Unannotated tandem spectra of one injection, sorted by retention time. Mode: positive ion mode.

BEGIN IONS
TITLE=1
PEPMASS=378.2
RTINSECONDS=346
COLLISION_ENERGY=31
145.1 19
181.0 7
189.0 5
216.8 21
225.1 7
288.9 21
345.2 5
346.4 7
347.3 6
359.2 4
360.9 100
END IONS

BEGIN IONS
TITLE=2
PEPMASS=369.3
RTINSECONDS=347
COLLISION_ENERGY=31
135.1 57
147.2 60
149.1 36
161.2 84
163.3 18
175.2 36
189.2 52
201.2 18
203.3 61
205.2 18
215.2 54
217.3 21
219.2 21
229.2 35
233.3 61
243.2 100
247.3 27
257.2 47
259.3 52
273.2 38
287.3 60
313.4 20
END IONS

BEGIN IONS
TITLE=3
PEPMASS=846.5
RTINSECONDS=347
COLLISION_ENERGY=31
547.5 88
549.5 88
573.5 89
575.5 100
601.5 67
603.4 6
811.8 11
829.0 9
829.6 71
END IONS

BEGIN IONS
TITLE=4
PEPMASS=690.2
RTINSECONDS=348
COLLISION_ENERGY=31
319.3 18
545.2 26
587.7 12
602.6 37
603.6 22
604.7 16
627.5 35
629.7 23
630.8 24
643.4 13
645.3 19
656.6 19
657.6 100
658.5 26
659.5 17
662.8 12
669.5 17
670.5 37
671.7 65
672.6 28
688.6 12
690.5 16
END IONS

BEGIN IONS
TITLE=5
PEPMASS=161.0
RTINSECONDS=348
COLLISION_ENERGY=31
129.0 100
END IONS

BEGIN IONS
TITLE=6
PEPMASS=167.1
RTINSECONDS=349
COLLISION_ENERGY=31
134.9 100
END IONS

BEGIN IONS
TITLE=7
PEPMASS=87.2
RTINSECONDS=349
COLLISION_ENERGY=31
55.1 100
57.2 10
69.1 53
END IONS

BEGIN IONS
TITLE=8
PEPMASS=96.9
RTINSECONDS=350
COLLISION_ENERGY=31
55.3 100
69.2 49
END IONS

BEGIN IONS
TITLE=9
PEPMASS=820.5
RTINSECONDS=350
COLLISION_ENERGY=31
521.4 16
523.5 100
547.5 84
549.5 19
575.5 64
577.5 7
603.6 6
785.5 4
803.5 8
END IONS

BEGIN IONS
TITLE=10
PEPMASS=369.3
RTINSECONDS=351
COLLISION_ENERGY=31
135.2 53
147.2 55
149.2 36
161.1 81
163.2 17
175.2 39
189.2 56
201.2 19
203.2 59
215.2 47
217.2 24
219.2 21
229.4 37
233.2 63
243.3 100
245.3 22
247.2 24
257.2 60
259.3 66
273.2 40
285.3 21
287.2 55
END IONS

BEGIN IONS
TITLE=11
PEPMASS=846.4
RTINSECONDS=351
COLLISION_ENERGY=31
547.5 75
549.4 93
573.4 86
575.4 100
601.5 68
603.5 5
811.6 12
829.6 77
846.8 5
END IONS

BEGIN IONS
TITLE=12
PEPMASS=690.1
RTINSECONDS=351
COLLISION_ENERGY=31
319.4 35
321.5 37
351.4 31
407.4 29
435.3 24
545.4 55
602.8 54
613.8 24
627.6 29
628.8 35
630.5 35
639.5 42
645.4 31
647.5 26
656.5 48
657.4 100
658.6 67
659.4 29
670.8 41
671.6 56
672.6 45
673.6 24
END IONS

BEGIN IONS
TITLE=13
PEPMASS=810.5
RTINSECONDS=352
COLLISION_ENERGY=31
288.3 12
289.1 100
360.9 44
432.1 14
432.9 48
504.0 10
505.0 38
575.4 4
576.2 5
576.9 29
648.2 7
649.0 23
720.3 8
721.1 12
791.2 5
792.4 13
793.2 68
END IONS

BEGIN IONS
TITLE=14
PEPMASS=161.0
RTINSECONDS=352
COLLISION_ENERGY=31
129.0 100
END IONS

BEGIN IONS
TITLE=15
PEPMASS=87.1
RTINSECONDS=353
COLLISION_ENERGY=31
55.1 100
57.1 9
69.2 60
END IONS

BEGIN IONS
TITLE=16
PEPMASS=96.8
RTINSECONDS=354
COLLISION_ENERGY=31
55.1 100
68.1 15
69.1 93
END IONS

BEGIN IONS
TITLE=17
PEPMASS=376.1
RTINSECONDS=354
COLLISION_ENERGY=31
359.1 100
END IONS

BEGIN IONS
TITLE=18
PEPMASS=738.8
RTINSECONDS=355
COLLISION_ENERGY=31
289.0 15
336.2 13
397.1 19
427.2 23
434.5 14
455.2 15
475.4 23
597.4 18
665.7 17
673.9 13
675.6 13
678.9 16
679.9 14
695.3 100
696.3 16
705.4 37
706.6 42
707.7 41
719.6 28
720.8 25
721.8 33
738.7 29
END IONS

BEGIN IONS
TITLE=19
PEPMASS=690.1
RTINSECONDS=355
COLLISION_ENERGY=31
319.3 14
351.4 19
385.5 17
395.5 16
407.2 15
542.3 16
546.8 21
548.5 18
559.4 21
587.6 17
601.4 17
602.6 73
604.7 21
629.9 24
645.8 32
657.3 100
658.5 62
659.6 17
670.1 19
670.9 27
671.6 48
672.8 20
END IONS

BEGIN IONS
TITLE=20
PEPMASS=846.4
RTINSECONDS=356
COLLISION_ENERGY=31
547.5 81
549.6 100
573.6 100
575.4 97
601.5 74
811.6 15
829.5 89
END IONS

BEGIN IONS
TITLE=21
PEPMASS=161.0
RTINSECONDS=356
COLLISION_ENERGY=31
117.0 5
128.1 5
129.0 100
143.1 5
END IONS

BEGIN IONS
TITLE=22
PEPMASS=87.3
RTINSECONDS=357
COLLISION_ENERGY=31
55.1 100
57.1 10
69.1 59
END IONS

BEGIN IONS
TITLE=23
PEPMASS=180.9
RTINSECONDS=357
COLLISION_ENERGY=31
116.1 5
133.1 63
134.1 100
135.1 22
149.1 8
151.1 4
163.1 11
END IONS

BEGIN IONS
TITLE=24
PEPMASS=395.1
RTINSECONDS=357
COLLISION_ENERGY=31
153.1 100
264.2 4
264.8 18
END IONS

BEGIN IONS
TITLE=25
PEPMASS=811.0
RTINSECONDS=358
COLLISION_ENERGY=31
417.3 100
END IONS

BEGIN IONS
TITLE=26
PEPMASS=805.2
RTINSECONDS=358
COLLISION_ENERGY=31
289.1 31
342.2 38
449.6 42
479.3 62
507.3 35
521.5 35
552.7 44
582.4 33
607.2 52
642.7 29
670.7 40
685.2 36
719.4 37
720.5 34
741.7 58
744.6 100
746.6 29
759.4 42
764.8 53
774.0 82
775.5 38
785.7 59
END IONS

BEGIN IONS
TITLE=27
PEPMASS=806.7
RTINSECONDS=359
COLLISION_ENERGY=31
411.1 31
521.3 31
550.2 29
553.4 29
565.2 32
642.7 47
655.5 84
661.8 55
675.8 30
696.1 35
715.4 43
733.6 37
760.9 26
764.4 36
773.7 29
774.6 28
783.8 26
787.0 77
788.2 53
789.0 25
789.7 80
800.6 100
END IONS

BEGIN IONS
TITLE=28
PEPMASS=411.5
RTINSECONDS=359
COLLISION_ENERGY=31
185.1 16
211.3 15
240.9 27
256.8 19
259.2 24
297.5 29
310.4 33
313.1 27
327.3 50
367.1 100
368.1 77
369.6 22
375.5 20
380.7 28
387.2 17
390.5 27
392.8 24
394.3 18
401.0 15
408.9 20
409.7 25
411.3 44
END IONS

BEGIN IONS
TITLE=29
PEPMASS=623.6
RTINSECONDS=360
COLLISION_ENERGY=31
314.2 7
370.1 18
370.8 5
426.1 100
426.7 25
587.2 6
END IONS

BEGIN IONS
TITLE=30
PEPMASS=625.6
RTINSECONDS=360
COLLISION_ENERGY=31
315.3 6
371.0 17
371.9 12
426.6 74
427.4 100
428.2 32
428.8 9
END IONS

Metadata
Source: Rattus norvegicus
Acquired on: Thermo Q Exactive Orbitrap
Sample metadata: method: positive mode, reversed phase C18-PFP; material: brain tissue; chromatography: Reversed phase; ACE Excel 2 C18-PFP (100 x 2.1mm, 2um)
Study: Cocaine administration and withdrawal
